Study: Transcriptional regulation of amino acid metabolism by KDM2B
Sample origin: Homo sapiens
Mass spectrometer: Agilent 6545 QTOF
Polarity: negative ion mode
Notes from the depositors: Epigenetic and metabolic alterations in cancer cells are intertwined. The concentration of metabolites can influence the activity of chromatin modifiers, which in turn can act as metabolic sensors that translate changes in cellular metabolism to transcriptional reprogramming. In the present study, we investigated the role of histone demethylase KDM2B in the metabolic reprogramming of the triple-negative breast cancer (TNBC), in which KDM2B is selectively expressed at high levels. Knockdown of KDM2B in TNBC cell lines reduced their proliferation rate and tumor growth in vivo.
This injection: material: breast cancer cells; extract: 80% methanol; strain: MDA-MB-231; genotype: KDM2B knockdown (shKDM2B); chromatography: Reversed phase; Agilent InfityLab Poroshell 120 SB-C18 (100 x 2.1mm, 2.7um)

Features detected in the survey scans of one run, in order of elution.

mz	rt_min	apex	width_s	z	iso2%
225.088	4.25	1.3e5	4	1	-
279.135	4.25	4.6e4	4	-	-
447.211	4.26	4.5e4	4	1	-
312.095	4.28	6.3e4	5	1	-
249.062	4.30	1.2e5	4	1	-
237.101	4.30	1.2e5	4	1	33
158.081	4.30	6.6e4	2	-	-
269.112	4.31	6.2e4	4	-	-
207.931	4.32	6.3e4	21	-	-
235.926	4.33	1.1e5	224	-	-
187.108	4.37	3.0e5	4	-	-
481.108	4.37	8.9e4	4	1	12
221.093	4.37	9.4e4	3	-	-
352.064	4.38	8.8e4	4	1	10
207.836	4.39	5.9e4	4	-	-
271.048	4.39	3.6e4	36	-	-
258.146	4.40	1.5e5	4	-	-
236.059	4.40	1.3e5	4	-	-
223.848	4.40	9.0e4	36	-	-
252.054	4.40	7.3e4	5	-	-
316.151	4.40	4.2e4	4	-	-
267.112	4.41	3.4e4	4	-	-
432.108	4.42	1.3e5	4	1	4
318.109	4.43	5.3e4	3	1	-
231.879	4.44	4.0e4	35	-	-
221.851	4.45	1.1e5	36	-	-
229.882	4.45	5.8e4	36	-	-
177.844	4.45	5.3e4	35	-	-
179.841	4.45	4.8e4	36	-	-
235.022	4.46	4.2e4	8	-	-
219.027	4.47	1.2e5	27	-	-
306.045	4.47	4.6e4	22	-	-
198.936	4.48	1.4e5	223	-	-
491.183	4.48	4.1e4	4	1	-
289.058	4.49	9.2e4	180	-	-
193.016	4.49	6.8e4	246	-	-
194.035	4.50	1.8e5	227	-	-
447.209	4.50	5.1e4	5	1	-
295.106	4.50	3.7e4	4	-	-
201.801	4.52	1.1e5	65	-	-
342.968	4.53	1.6e5	4	1	78
478.241	4.53	1.2e5	3	1	-
348.062	4.53	9.5e4	5	-	-
288.107	4.53	8.9e4	4	-	-
318.029	4.53	8.7e4	4	-	-
331.117	4.53	5.4e4	5	-	-
308.099	4.53	5.1e4	5	-	-
226.088	4.53	4.6e4	4	-	-
290.105	4.53	4.4e4	4	-	-
206.045	4.53	4.2e4	5	-	-
317.020	4.53	4.0e4	5	-	-
358.110	4.53	3.8e4	5	-	-
276.062	4.54	3.3e5	5	1	26
281.099	4.54	3.3e5	4	1	-
332.097	4.54	2.7e5	3	1	-
459.196	4.54	2.3e5	3	1	-
302.106	4.54	1.9e5	4	1	15
88.039	4.54	1.7e5	4	-	-
445.199	4.54	1.6e5	3	-	-
382.938	4.54	1.6e5	4	-	-
116.034	4.54	1.2e5	89	-	-
404.941	4.54	1.1e5	5	1	78
243.103	4.54	1.1e5	4	-	-
344.147	4.54	1.0e5	4	1	-
264.109	4.54	7.6e4	4	-	-
280.076	4.54	7.2e4	4	-	-
301.108	4.54	6.3e4	4	-	-
471.196	4.54	5.4e4	3	-	-
259.001	4.54	5.2e4	16	-	-
135.009	4.54	5.1e4	175	-	-
306.992	4.54	4.2e4	4	-	-
444.203	4.54	4.1e4	3	-	-
320.115	4.54	4.1e4	4	-	-
464.225	4.56	8.7e4	3	1	-
193.815	4.56	5.4e4	66	-	-
232.064	4.56	3.5e4	4	-	-
176.024	4.56	1.3e5	6	-	-
227.103	4.57	1.2e5	5	-	-
130.086	4.58	4.7e4	2	-	-
231.087	4.58	5.6e4	11	-	-
168.065	4.58	5.3e4	4	-	-
176.036	4.61	1.4e5	4	-	-
146.026	4.61	6.6e4	25	-	-
207.931	4.61	6.1e4	138	-	-
161.025	4.62	9.4e4	17	-	-
130.050	4.62	4.3e4	67	-	-
380.183	4.64	6.5e4	4	1	-
161.045	4.65	8.7e4	5	-	-
491.183	4.67	6.7e4	4	1	-
231.044	4.68	8.1e4	3	1	-
357.089	4.68	5.9e4	4	-	-
229.156	4.69	6.3e4	3	1	-
179.841	4.69	5.0e4	25	-	-
185.056	4.69	3.5e4	5	-	-
168.835	4.70	4.0e4	67	-	-
233.096	4.71	1.5e5	4	-	-
481.108	4.73	1.4e5	4	1	8
467.110	4.75	4.1e4	4	1	-
205.839	4.76	5.8e4	26	-	-
259.048	4.76	4.0e4	7	-	-
192.033	4.78	6.4e4	5	-	-
176.037	4.79	2.0e5	12	-	-
221.851	4.79	9.8e4	24	1	99
133.030	4.79	8.8e4	266	-	-
231.879	4.79	4.2e4	23	-	-
162.838	4.82	1.1e5	65	-	-
204.087	4.83	3.3e5	4	-	-
165.021	4.84	1.3e5	91	-	-
229.882	4.84	6.3e4	24	-	-
241.010	4.84	5.6e4	53	-	-
177.844	4.84	5.0e4	24	-	-
258.146	4.86	7.4e4	4	-	-
170.832	4.86	5.8e4	67	-	-
305.081	4.87	1.4e5	3	-	-
236.092	4.88	9.1e4	5	-	-
321.076	4.88	5.1e4	5	-	-
154.086	4.90	5.4e4	5	-	-
232.064	4.91	9.4e4	5	-	-
502.252	4.92	7.9e4	4	1	-
382.101	4.93	6.9e4	4	-	-
160.841	4.94	1.1e5	65	-	-
204.017	4.95	1.1e5	5	-	-
146.937	4.95	8.6e4	4	-	-
211.060	4.95	3.7e4	3	-	-
143.070	4.98	2.0e5	5	-	-
434.214	4.98	5.2e4	4	1	-
187.060	4.99	1.5e5	5	-	-
360.142	4.99	4.0e4	4	-	-
229.072	5.00	3.4e4	18	-	-
292.130	5.01	2.5e5	4	1	-
190.018	5.01	1.1e5	6	-	-
147.029	5.01	1.1e5	7	-	-
161.045	5.01	1.0e5	312	-	-
287.044	5.01	4.2e4	5	-	-
142.065	5.01	3.8e4	4	-	-
249.088	5.02	3.4e5	5	1	-
429.154	5.02	1.9e5	4	1	4
144.065	5.02	1.2e5	3	-	-
231.087	5.02	1.2e5	10	-	-
301.060	5.02	7.0e4	4	-	-
220.029	5.02	6.7e4	62	-	-
116.927	5.03	1.9e5	290	-	-
365.136	5.03	1.3e5	6	-	-
333.040	5.03	9.9e4	5	1	-
243.045	5.03	8.7e4	4	1	-
349.014	5.03	7.9e4	5	1	17
188.022	5.03	6.1e4	48	-	-
267.009	5.03	3.6e4	43	-	-
215.056	5.03	3.4e4	76	-	-
265.033	5.03	3.4e4	17	-	-
235.022	5.04	7.1e4	32	-	-
356.111	5.06	5.9e4	4	-	-
364.152	5.07	3.9e4	4	-	-
129.055	5.09	3.1e5	9	-	-
268.083	5.09	6.6e4	4	-	-
144.034	5.09	7.4e4	25	-	-
199.804	5.10	3.0e5	36	-	-
293.151	5.10	1.0e5	4	1	-
163.041	5.10	1.0e5	210	-	-
201.801	5.10	6.1e4	36	-	-
372.143	5.10	5.3e4	8	1	-
401.168	5.10	4.2e4	4	1	-
340.116	5.10	3.7e4	8	-	-
398.158	5.10	3.5e4	4	-	-
146.026	5.12	4.7e4	41	-	-
205.839	5.12	4.5e4	58	-	-
249.020	5.12	3.9e4	4	-	-
229.155	5.14	3.3e5	4	1	-
146.937	5.15	8.5e4	13	-	-
229.882	5.16	5.5e4	74	-	-
232.064	5.17	7.2e4	10	-	-
166.014	5.19	3.4e4	138	-	-
345.178	5.19	9.8e4	4	1	-
390.134	5.20	7.3e4	4	1	-
164.024	5.20	3.7e4	133	-	-
249.038	5.21	5.5e4	4	-	-
171.011	5.23	8.5e4	5	-	-
208.061	5.23	3.8e4	3	-	-
355.097	5.24	3.8e4	4	-	-
158.081	5.29	1.2e5	4	-	-
223.848	5.29	8.6e4	69	-	-
319.096	5.29	5.3e4	4	-	-
179.841	5.29	4.3e4	75	-	-
693.726	5.30	5.1e4	4	2	-
177.844	5.30	4.6e4	71	-	-
227.103	5.30	1.4e5	5	1	-
221.851	5.30	8.6e4	76	-	-
127.039	5.30	3.9e4	9	-	-
99.044	5.31	1.4e5	4	-	-
143.034	5.31	6.5e4	4	-	-
346.162	5.33	3.5e4	4	-	-
374.157	5.35	3.5e4	4	-	-
206.049	5.37	1.0e5	6	-	-
302.135	5.37	4.2e4	4	-	-
350.896	5.37	3.8e4	4	-	-
142.050	5.37	3.7e4	7	-	-
188.038	5.38	9.0e4	4	-	-
422.193	5.38	7.0e4	4	1	-
164.926	5.43	1.1e5	4	-	-
291.099	5.44	1.0e5	4	-	-
